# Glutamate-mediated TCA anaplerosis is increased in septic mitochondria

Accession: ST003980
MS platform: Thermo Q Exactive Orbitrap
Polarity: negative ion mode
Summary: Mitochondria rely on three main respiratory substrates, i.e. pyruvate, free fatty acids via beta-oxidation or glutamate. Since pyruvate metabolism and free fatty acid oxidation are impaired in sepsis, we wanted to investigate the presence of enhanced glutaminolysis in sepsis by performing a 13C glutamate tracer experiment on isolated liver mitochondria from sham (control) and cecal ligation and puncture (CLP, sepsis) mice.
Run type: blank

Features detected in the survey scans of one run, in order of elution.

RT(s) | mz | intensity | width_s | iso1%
1428 | 201.114 | 1.0e6 | 18 | 13
1428 | 283.117 | 1.2e5 | 15 | -
1429 | 256.156 | 2.0e5 | 10 | -
1429 | 244.986 | 1.7e5 | 8 | -
1429 | 141.020 | 1.3e5 | 7 | -
1430 | 189.114 | 1.2e5 | 11 | -
1431 | 346.095 | 1.5e5 | 9 | -
1431 | 281.140 | 1.3e5 | 6 | -
1431 | 436.320 | 1.3e5 | 8 | -
1431 | 296.188 | 2.6e5 | 3 | 18
1431 | 584.466 | 1.9e5 | 8 | -
1431 | 280.154 | 1.8e5 | 6 | -
1432 | 475.280 | 1.1e6 | 6 | 27
1432 | 566.455 | 5.7e5 | 7 | -
1432 | 388.271 | 2.7e5 | 8 | 25
1432 | 457.330 | 1.7e5 | 7 | -
1432 | 390.152 | 1.6e6 | 8 | 17
1432 | 170.119 | 9.7e5 | 8 | 9
1432 | 408.238 | 6.1e5 | 8 | 20
1432 | 97.030 | 2.7e5 | 8 | -
1432 | 557.283 | 2.0e5 | 5 | 20
1433 | 453.298 | 8.9e5 | 5 | 25
1433 | 227.143 | 5.7e5 | 8 | 10
1433 | 436.221 | 4.2e5 | 9 | 16
1433 | 254.140 | 3.8e5 | 9 | 20
1433 | 386.256 | 3.6e5 | 6 | 16
1433 | 296.188 | 2.9e5 | 3 | 16
1433 | 472.156 | 2.8e5 | 8 | 26
1433 | 311.123 | 2.8e5 | 9 | 18
1433 | 325.178 | 1.8e5 | 8 | -
1433 | 455.314 | 1.8e5 | 7 | -
1433 | 260.151 | 1.8e5 | 9 | -
1433 | 284.104 | 1.6e5 | 9 | -
1434 | 352.175 | 2.8e5 | 9 | 19
1434 | 126.093 | 2.1e5 | 9 | -
1434 | 567.459 | 1.7e5 | 9 | -
1434 | 385.272 | 1.8e5 | 10 | 21
1434 | 430.145 | 1.3e5 | 9 | -
1434 | 268.229 | 1.2e5 | 15 | -
1436 | 299.027 | 3.3e5 | 8 | -
1436 | 139.074 | 1.1e5 | 3 | -
1436 | 225.162 | 1.4e5 | 10 | -
1436 | 71.050 | 1.1e5 | 4 | -
1438 | 428.314 | 2.2e5 | 10 | -
1439 | 281.188 | 2.3e5 | 9 | -
1439 | 211.129 | 2.4e5 | 9 | -
1440 | 197.119 | 3.3e5 | 10 | -
1440 | 211.139 | 2.1e5 | 3 | -
1441 | 375.141 | 1.3e5 | 14 | -
1441 | 139.074 | 2.7e5 | 5 | -
1441 | 211.140 | 1.9e5 | 6 | -
1441 | 373.012 | 1.4e5 | 59 | -
1442 | 293.138 | 7.6e5 | 13 | 17
1442 | 179.072 | 1.3e5 | 9 | -
1443 | 223.146 | 1.6e5 | 14 | -
1443 | 97.066 | 3.4e5 | 15 | -
1443 | 442.319 | 2.0e5 | 9 | 31
1443 | 509.361 | 1.9e5 | 9 | 36
1443 | 320.182 | 1.1e5 | 8 | -
1444 | 342.229 | 6.4e5 | 9 | 27
1445 | 194.155 | 7.7e5 | 9 | 14
1445 | 99.045 | 2.2e5 | 17 | -
1445 | 306.027 | 1.6e5 | 61 | -
1445 | 141.020 | 1.3e5 | 5 | -
1445 | 85.030 | 2.5e6 | 15 | 5
1445 | 318.185 | 3.8e5 | 8 | -
1445 | 213.141 | 2.8e5 | 14 | -
1445 | 213.139 | 2.4e5 | 15 | -
1445 | 121.066 | 1.1e5 | 15 | -
1446 | 71.050 | 3.1e5 | 13 | -
1446 | 241.156 | 2.2e5 | 9 | -
1446 | 238.146 | 1.4e5 | 23 | -
1448 | 230.987 | 2.4e5 | 6 | -
1449 | 185.119 | 7.4e5 | 13 | -
1450 | 215.129 | 7.9e5 | 7 | -
1450 | 253.156 | 1.2e5 | 9 | -
1451 | 276.128 | 2.5e5 | 7 | -
1452 | 173.130 | 2.4e5 | 179 | -
1452 | 256.156 | 1.9e5 | 8 | -
1452 | 182.155 | 1.6e5 | 11 | -
1453 | 141.020 | 1.5e5 | 13 | -
1455 | 196.098 | 1.6e6 | 8 | 10
1455 | 168.140 | 2.0e5 | 9 | -
1456 | 243.172 | 1.0e6 | 12 | -
1456 | 500.417 | 1.5e5 | 18 | -
1456 | 401.331 | 1.2e5 | 15 | -
1457 | 353.282 | 8.3e5 | 9 | 22
1458 | 375.279 | 8.9e5 | 14 | 22
1458 | 499.413 | 5.0e5 | 14 | -
1458 | 207.151 | 4.7e5 | 12 | 13
1458 | 200.166 | 4.4e5 | 9 | 15
1458 | 264.138 | 4.2e5 | 8 | -
1458 | 282.172 | 3.2e5 | 9 | -
1458 | 244.175 | 1.5e5 | 12 | -
1458 | 455.314 | 1.4e5 | 9 | -
1459 | 266.177 | 2.0e6 | 8 | 17
1459 | 388.271 | 1.7e5 | 9 | 30
1459 | 385.308 | 2.2e5 | 16 | 23
1459 | 291.008 | 1.9e5 | 101 | -
1460 | 249.125 | 4.6e5 | 6 | 13
